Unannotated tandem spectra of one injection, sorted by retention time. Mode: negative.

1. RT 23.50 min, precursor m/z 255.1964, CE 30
255.2037 3
255.2328 100

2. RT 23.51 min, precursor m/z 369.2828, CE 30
59.0139 72
60.9900 19
61.9885 26
75.9972 20
99.0090 33
141.0169 30
141.1562 21
146.9664 34
206.0069 20
369.2845 100

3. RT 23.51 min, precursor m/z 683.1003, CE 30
177.8235 95
287.9973 82
391.7339 91
395.0754 100

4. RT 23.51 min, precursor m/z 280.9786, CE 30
116.9723 100
206.9074 24
222.1159 24

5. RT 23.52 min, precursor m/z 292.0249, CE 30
59.0139 46
61.9883 100
193.1604 26
248.2026 59
267.0991 15

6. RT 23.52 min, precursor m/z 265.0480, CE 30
84.1097 9
121.0294 100
165.9071 10
255.8943 9

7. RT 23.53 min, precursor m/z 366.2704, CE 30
59.0141 19
97.8891 17
119.9471 67
121.0295 100
203.0333 78
234.0922 18
284.2684 64
311.8040 16
356.9510 20
366.2726 22

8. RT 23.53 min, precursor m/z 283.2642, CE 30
283.1828 1
283.2643 100
283.3298 1
283.3460 1

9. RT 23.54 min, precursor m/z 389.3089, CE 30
59.0139 100
143.9913 4

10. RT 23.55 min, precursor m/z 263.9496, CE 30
54.0171 87
56.0749 89
59.0137 89
158.0312 100

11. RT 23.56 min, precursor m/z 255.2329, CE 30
255.1619 1
255.2045 3
255.2329 100
255.3039 1

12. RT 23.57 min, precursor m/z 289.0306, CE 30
50.9567 2
59.0138 100
60.0172 10
61.9883 4
139.9905 3
186.9652 3
203.9732 4
204.9749 10
224.0024 3
228.9753 11

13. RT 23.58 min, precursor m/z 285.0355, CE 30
59.0138 27
121.0293 100
141.0167 6
203.0329 28

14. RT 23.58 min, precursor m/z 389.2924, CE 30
59.0138 100
143.9915 4

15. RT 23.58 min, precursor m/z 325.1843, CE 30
61.9884 24
92.1304 18
127.0924 19
170.9121 19
325.1850 100

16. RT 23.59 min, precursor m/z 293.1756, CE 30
61.9885 19
166.0616 15
192.1179 18
193.1593 100
236.1044 18
249.1872 54
293.1776 57

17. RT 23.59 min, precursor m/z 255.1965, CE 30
255.2045 3
255.2329 100

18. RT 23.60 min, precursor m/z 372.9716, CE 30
61.9883 100
100.8802 18
111.9500 17
127.0019 19
141.0176 22
143.9918 34

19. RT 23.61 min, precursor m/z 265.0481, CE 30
53.9691 8
121.0294 100
180.7822 9

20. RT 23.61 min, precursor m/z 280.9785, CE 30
116.9722 100
278.0519 19

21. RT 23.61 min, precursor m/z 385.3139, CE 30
73.1360 51
73.1939 49
77.5132 46
109.3262 45
369.2858 100

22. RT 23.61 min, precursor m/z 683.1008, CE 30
99.4535 97
177.7057 84
180.9886 81
204.7210 89
489.6179 100

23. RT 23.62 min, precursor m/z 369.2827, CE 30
59.0139 75
61.9884 71
90.9639 23
99.0089 49
141.0169 28
146.9663 37
287.9973 32
369.2850 100

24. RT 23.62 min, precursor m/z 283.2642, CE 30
283.1832 1
283.2643 100
283.3470 1

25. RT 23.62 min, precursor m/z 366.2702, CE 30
119.9472 69
121.0295 100
143.9935 17
203.0332 65
236.1249 16
284.2670 77
337.0854 17

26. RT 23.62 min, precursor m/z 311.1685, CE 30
61.9883 35
83.0250 43
113.8765 26
223.2075 74
267.1969 35
311.1703 100

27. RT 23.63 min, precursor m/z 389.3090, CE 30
59.0138 100
143.9913 4

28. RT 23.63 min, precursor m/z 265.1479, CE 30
52.3590 13
59.4750 11
59.7792 11
121.0293 100
121.7765 10
147.3891 10
152.8103 9
176.2624 11
265.1490 39

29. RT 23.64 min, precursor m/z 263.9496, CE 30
58.6479 64
63.0085 77
65.0517 100
75.3430 74
77.6438 74
251.1162 73

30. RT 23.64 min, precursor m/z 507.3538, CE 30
54.0552 22
59.0139 100
116.9726 22
146.9653 35
474.4350 24
491.0689 21

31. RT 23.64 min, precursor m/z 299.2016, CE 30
59.0141 56
144.0723 19
217.0033 44
299.2019 100

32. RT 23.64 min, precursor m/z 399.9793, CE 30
58.9170 59
59.0138 100
111.8516 57
121.0305 55
235.9757 63
236.2776 48
383.3007 62

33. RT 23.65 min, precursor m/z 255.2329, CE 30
255.1616 1
255.2042 3
255.2329 100
255.2870 1
255.3040 1

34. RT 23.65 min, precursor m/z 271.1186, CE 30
87.1223 97
129.0430 84
143.0378 84
193.8246 100
210.8887 87
231.9781 86

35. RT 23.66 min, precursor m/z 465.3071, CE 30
50.1399 12
59.0138 100
68.4342 13
146.7084 11
151.6945 12
324.3861 11
348.5031 11
405.2869 31

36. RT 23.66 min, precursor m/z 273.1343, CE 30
59.0139 100
75.2462 62
77.3524 82
77.9016 70
97.4778 59
188.4141 66
233.4311 56
273.1365 71

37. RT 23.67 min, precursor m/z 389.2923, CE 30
59.0138 100
143.9913 4

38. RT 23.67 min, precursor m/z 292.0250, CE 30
59.0139 62
61.9884 100
193.1604 40
248.2026 64
278.0509 21

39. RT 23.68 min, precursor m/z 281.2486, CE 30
116.9724 6
281.2487 100

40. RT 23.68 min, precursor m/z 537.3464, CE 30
59.0140 96
146.9661 100
267.9926 54
455.4503 55

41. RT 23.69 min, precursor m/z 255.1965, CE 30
255.2046 3
255.2329 100

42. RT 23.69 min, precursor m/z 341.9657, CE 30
61.9883 16
112.9853 100
119.9470 29
191.1988 13

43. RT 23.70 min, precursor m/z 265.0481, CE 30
101.9472 12
121.0293 100
126.9247 11

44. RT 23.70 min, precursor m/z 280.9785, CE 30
102.1314 27
116.9725 100
144.1772 23
181.0273 26

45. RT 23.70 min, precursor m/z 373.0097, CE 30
54.0577 14
59.0139 26
61.9882 100
127.0014 24
141.0173 35
143.9914 24
146.9665 16

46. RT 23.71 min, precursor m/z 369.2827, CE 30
51.9483 20
59.0140 67
61.9884 37
99.0089 46
119.9470 28
272.9566 22
287.9959 24
369.2824 100

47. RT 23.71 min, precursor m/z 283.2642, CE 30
283.1831 1
283.2643 100
283.3468 1

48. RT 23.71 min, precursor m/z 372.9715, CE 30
61.9884 100
115.1000 16
127.0018 43
141.0169 31
143.9908 17
312.2851 16

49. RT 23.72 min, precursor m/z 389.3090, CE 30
59.0138 100
143.9911 5

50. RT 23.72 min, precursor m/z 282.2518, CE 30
67.5828 5
282.2525 100

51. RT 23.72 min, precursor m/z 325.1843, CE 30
53.5762 22
55.6475 25
62.7704 22
72.9394 26
169.8554 23
325.1833 100

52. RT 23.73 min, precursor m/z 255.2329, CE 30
255.1620 1
255.2330 100
255.2870 1
255.3033 1

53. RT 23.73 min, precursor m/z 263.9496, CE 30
54.5036 87
66.5742 92
90.3463 90
103.4470 100

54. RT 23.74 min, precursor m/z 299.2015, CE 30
59.0137 55
217.0024 44
222.8307 18
299.2006 100

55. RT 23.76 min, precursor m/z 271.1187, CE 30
56.7906 77
59.0139 87
119.1370 100

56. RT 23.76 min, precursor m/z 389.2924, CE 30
59.0138 100
143.9914 3

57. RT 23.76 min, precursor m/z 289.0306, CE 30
59.0138 100
60.0173 11
60.9979 3
61.9884 5
146.9668 3
186.9638 3
203.9755 3
204.9751 8
221.9691 3
228.9756 15

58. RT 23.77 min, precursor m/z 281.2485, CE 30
116.9723 7
281.2486 100

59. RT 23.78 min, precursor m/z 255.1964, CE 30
255.2046 2
255.2328 100

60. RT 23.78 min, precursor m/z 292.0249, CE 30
51.0564 20
59.0135 53
61.9884 100
110.8572 22
193.1596 29
232.9747 25
248.2033 71

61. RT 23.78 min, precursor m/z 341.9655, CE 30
56.8844 14
97.1020 16
112.9855 100
119.9467 22
120.5617 14
122.8190 14
139.7580 17
304.5806 15

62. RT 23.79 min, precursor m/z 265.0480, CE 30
121.0294 100
144.1662 11
181.1788 10

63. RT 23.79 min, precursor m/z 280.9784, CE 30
116.9724 100
195.2260 22

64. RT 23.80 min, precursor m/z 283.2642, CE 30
283.1840 1
283.1989 1
283.2643 100
283.3471 1

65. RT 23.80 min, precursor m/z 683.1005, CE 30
85.4630 93
120.1699 100

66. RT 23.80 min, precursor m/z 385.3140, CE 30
54.1711 53
79.4934 49
107.2796 58
129.5245 47
369.2834 100

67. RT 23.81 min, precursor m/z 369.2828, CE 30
59.0138 74
61.9883 53
99.0084 35
141.0170 55
146.9661 36
287.9950 31
369.2851 100

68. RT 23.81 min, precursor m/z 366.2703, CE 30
59.0137 18
91.9201 13
104.8464 18
119.9471 76
121.0293 100
141.0177 19
203.0331 58
284.2686 56
300.8215 18
338.7993 13

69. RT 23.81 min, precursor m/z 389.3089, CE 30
59.0139 100
143.9912 4

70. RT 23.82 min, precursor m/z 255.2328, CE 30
255.1617 1
255.2043 3
255.2329 100
255.3036 1

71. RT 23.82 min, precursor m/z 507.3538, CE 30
59.0139 100
137.9330 21
332.8373 21
447.3362 21

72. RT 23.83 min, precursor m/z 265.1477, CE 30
67.9712 12
77.9160 9
121.0293 100
265.1474 40

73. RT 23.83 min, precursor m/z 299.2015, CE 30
59.0139 73
61.9632 17
107.0076 20
217.0034 45
230.0641 18
299.2002 100

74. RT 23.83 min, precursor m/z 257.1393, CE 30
167.0146 100
181.9328 87
183.9443 79
203.9747 80

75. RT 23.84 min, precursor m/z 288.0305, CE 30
59.0139 100
185.9624 2
203.9730 15
227.9731 16
228.9803 4

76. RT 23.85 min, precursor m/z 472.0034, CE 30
61.9885 50
70.9967 19
143.9917 100

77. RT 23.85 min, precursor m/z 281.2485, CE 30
116.9723 6
281.2485 100

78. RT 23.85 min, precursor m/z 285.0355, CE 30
59.0137 21
121.0294 100
141.0165 6
203.0323 26

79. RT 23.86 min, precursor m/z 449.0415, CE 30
121.0191 14
121.0296 68
141.0174 44
203.0323 100

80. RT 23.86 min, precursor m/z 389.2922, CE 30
59.0138 100
61.9883 2
143.9917 5

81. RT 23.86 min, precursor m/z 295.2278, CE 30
80.0926 65
158.9758 68
194.9639 70
235.9738 100

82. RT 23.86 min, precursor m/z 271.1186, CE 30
128.9867 63
199.1555 64
271.1185 100

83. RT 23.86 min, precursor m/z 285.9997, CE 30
57.9420 12
59.0138 100
121.0291 14
201.9805 13

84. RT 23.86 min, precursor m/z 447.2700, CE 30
59.0139 34
61.9886 28
73.8887 22
100.9344 24
118.9699 30
119.9471 51
141.0180 32
283.2646 100
365.2687 54

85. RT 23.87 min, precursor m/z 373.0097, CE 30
59.0138 30
61.9882 100
65.0820 18
127.0014 46
141.0170 28
143.9915 27
225.8794 18
303.2782 17

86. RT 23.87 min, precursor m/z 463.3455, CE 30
59.0140 25
283.2639 100
290.2310 9
445.4282 10

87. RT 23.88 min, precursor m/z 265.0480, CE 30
53.4985 12
60.1134 11
63.1740 11
106.4530 12
121.0292 100
155.6194 10
230.6124 13

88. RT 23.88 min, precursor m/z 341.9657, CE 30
61.9883 20
68.9960 24
112.9857 100
119.9481 18
130.1732 13
170.9960 13
268.1980 12

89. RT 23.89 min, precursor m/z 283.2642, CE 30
283.2643 100
283.3470 1

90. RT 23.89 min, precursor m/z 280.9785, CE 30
55.0053 20
116.9721 100

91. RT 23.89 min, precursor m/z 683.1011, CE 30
312.2466 100
339.8853 99
358.1801 97
358.8426 88

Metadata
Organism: Caenorhabditis elegans
Acquired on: Thermo Orbitrap ID-X Tribrid
This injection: genotype: osm-8(dr170) mutant; material: whole worms (day 1 adults); time: day 1 adult; medium: NGM plates with OP50, 51 mM NaCl; method: negative mode lipidomics, C18; sample source: C.Elegans tissue
Data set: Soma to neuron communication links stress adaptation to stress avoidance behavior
